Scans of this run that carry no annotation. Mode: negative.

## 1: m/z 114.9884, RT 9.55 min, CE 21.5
68.994 31
97.930 12
99.924 100

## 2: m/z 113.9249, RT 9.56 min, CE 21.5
68.994 64
69.998 62
71.051 8
71.056 5
97.930 12
113.925 100

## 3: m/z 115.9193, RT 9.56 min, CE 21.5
99.924 10
115.919 100

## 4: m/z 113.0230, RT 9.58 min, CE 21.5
68.994 100

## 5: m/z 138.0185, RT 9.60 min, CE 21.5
61.029 5
103.133 5
108.020 9
109.014 5
138.018 100

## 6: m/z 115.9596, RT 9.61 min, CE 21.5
70.162 18
99.924 100

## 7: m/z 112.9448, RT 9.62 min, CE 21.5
68.994 100

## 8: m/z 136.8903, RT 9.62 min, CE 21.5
71.052 12
71.056 8
83.908 4
93.033 16
136.890 100

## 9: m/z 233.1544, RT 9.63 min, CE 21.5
53.006 2
113.028 2
188.942 3
211.260 2
233.154 100

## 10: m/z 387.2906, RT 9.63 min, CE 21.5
71.052 7
71.056 7
111.128 2
127.018 3
281.764 3
387.290 100

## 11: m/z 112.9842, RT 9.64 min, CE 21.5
68.994 100
112.984 10

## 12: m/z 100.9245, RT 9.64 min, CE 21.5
61.054 1
69.879 10
69.883 6
83.930 1
100.925 100

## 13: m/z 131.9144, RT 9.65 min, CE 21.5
70.060 5
70.064 5
99.924 12
100.932 7
115.919 100

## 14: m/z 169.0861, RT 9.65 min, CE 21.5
58.581 5
70.356 40
71.049 7
72.730 7
123.425 6
123.667 5
125.096 100
169.086 34

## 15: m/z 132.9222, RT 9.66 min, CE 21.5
100.932 7
115.919 100
116.919 4
132.922 18

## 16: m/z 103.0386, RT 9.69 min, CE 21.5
57.033 100
66.074 17
99.925 16
100.924 63
103.038 38

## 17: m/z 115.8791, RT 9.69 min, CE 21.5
99.924 100
115.876 6

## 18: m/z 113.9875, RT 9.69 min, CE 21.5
68.994 100
69.998 96
97.930 28
113.988 13

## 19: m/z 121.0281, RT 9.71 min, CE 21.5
57.483 3
61.318 3
70.675 23
94.028 4
106.529 3
117.296 3
117.817 4
121.028 100

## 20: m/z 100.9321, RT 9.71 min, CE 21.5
71.040 2
71.044 1
83.929 1
100.932 100

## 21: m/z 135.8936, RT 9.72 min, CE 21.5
53.015 5
71.049 12
71.053 13
71.056 6
135.894 100

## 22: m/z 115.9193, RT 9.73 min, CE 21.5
99.924 12
115.919 100

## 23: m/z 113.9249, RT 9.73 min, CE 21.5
68.994 49
69.998 41
70.943 9
84.871 2
93.007 1
97.930 11
113.925 100

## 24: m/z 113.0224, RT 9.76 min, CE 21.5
68.994 100

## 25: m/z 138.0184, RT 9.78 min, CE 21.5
59.291 5
66.769 5
68.896 5
69.461 5
70.749 27
116.766 5
125.414 5
138.018 100

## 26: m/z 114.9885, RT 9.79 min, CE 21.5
68.994 23
71.051 5
71.055 6
97.930 14
99.924 100

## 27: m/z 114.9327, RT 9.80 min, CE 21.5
68.994 19
70.050 5
70.055 15
97.930 10
99.924 75
114.933 100

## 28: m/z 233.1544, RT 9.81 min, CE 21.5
176.942 2
188.942 4
233.154 100

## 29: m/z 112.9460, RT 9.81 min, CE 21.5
68.994 100

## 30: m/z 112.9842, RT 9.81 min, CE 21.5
68.994 100
112.984 11

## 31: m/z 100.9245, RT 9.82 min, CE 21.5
99.924 34
100.902 1
100.925 38
100.932 100
100.965 1
101.022 1

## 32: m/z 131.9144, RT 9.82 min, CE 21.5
99.924 11
100.932 5
115.919 100

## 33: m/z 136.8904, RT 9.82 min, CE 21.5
70.058 4
93.033 17
93.044 10
135.049 4
136.891 100

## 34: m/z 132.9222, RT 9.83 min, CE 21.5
70.063 3
100.932 8
115.919 100
116.919 4
132.922 19

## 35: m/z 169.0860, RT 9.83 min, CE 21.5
53.029 6
71.049 9
125.096 100
169.086 35

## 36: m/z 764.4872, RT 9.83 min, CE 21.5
71.053 15
71.056 9
84.945 7
277.217 60
279.233 76
314.201 4
502.258 8
764.486 100

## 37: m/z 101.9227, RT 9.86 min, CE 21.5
99.924 100
101.923 49

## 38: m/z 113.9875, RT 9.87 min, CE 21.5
57.033 3
68.994 100
69.998 96
97.930 20
113.988 21

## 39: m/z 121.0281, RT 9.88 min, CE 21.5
65.924 3
69.879 37
121.028 100

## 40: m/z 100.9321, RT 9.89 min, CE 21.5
71.039 1
71.044 1
100.932 100

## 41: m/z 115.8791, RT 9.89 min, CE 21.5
70.480 13
99.924 100

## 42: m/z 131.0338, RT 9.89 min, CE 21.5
70.994 29
85.064 8
87.044 14
98.938 6
99.924 44
113.925 100
124.935 5
131.034 10

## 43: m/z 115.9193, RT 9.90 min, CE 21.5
99.924 11
115.919 100

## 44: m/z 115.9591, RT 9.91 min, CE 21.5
99.924 100

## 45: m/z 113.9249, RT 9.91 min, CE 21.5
57.033 2
68.994 51
69.998 51
71.073 4
97.930 10
113.925 100

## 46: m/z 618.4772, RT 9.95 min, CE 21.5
71.049 5
71.054 12
71.058 7
207.787 4
218.926 4
255.735 3
449.189 4
618.477 100

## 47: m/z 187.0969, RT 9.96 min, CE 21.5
99.924 7
113.925 11
125.096 39
142.897 8
143.897 9
158.892 12
159.893 20
187.097 100

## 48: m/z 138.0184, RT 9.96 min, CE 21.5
97.922 6
108.020 9
138.018 100

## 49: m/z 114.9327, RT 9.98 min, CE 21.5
68.994 18
97.930 11
99.924 81
114.933 100

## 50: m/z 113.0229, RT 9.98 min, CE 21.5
68.994 100

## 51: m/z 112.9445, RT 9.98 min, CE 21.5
68.994 100

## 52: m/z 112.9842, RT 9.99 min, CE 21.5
68.994 100
112.984 11

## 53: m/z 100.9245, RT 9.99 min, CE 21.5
83.929 2
90.867 2
100.925 100

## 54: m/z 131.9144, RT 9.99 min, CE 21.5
70.052 9
99.924 11
100.932 5
115.919 100

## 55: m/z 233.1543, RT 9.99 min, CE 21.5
51.910 2
53.010 2
89.093 2
99.131 3
142.064 2
147.169 2
176.943 2
188.942 3
219.171 6
233.154 100

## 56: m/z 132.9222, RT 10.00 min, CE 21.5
100.932 7
115.919 100
116.920 4
132.922 21

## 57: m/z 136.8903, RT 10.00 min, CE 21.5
51.077 3
70.060 19
70.064 7
93.033 13
93.044 4
136.890 100

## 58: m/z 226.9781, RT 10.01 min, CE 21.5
68.994 6
112.984 100

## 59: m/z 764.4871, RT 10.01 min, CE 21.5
84.945 5
277.217 64
279.233 91
413.210 4
502.255 4
718.515 3
764.488 100

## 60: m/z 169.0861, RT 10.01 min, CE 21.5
71.045 8
71.052 21
71.055 16
125.096 100
169.086 45

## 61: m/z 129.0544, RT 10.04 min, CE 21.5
71.050 100
71.054 98
84.937 37
85.028 38
99.925 83
123.941 34

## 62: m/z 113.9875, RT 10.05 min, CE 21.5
68.994 100
69.998 96
71.050 6
71.053 7
97.930 34
113.987 18

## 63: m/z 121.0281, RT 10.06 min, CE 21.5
71.021 22
121.028 100

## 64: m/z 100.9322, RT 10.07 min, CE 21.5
75.096 1
100.932 100

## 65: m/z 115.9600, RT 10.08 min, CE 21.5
70.253 18
99.924 100

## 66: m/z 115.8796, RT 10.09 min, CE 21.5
99.924 100
115.879 6

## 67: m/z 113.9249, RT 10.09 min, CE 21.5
68.994 40
69.998 40
70.940 4
70.944 3
97.930 11
113.925 100

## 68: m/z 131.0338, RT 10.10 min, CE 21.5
71.049 11
71.053 16
71.056 9
87.044 22
98.938 8
99.924 46
113.925 100
131.033 7

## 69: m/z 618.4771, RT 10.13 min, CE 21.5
51.980 1
67.001 1
368.950 2
618.477 100

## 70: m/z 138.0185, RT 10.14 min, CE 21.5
74.940 5
108.020 8
135.068 5
138.018 100

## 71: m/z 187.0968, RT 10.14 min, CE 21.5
71.049 8
71.054 11
71.057 6
72.912 4
99.924 6
113.925 11
125.096 39
142.897 6
143.898 17
158.892 15
159.893 16
187.097 100

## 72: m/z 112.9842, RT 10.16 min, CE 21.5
68.994 100
112.984 10

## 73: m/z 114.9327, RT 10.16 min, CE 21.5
68.994 20
97.929 8
99.924 78
114.933 100

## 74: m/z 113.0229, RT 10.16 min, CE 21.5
68.994 100

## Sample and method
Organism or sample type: Solanum lycopersicum
Instrument: Thermo Q Exactive Plus Orbitrap
Preparation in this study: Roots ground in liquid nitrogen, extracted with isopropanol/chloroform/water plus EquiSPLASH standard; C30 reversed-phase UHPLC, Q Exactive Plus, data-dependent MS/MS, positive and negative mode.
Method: C30 reversed phase, negative mode
Treatment: control (no waterlogging)
Material: roots
Extract: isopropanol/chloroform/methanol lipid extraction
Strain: Moneymaker
Study: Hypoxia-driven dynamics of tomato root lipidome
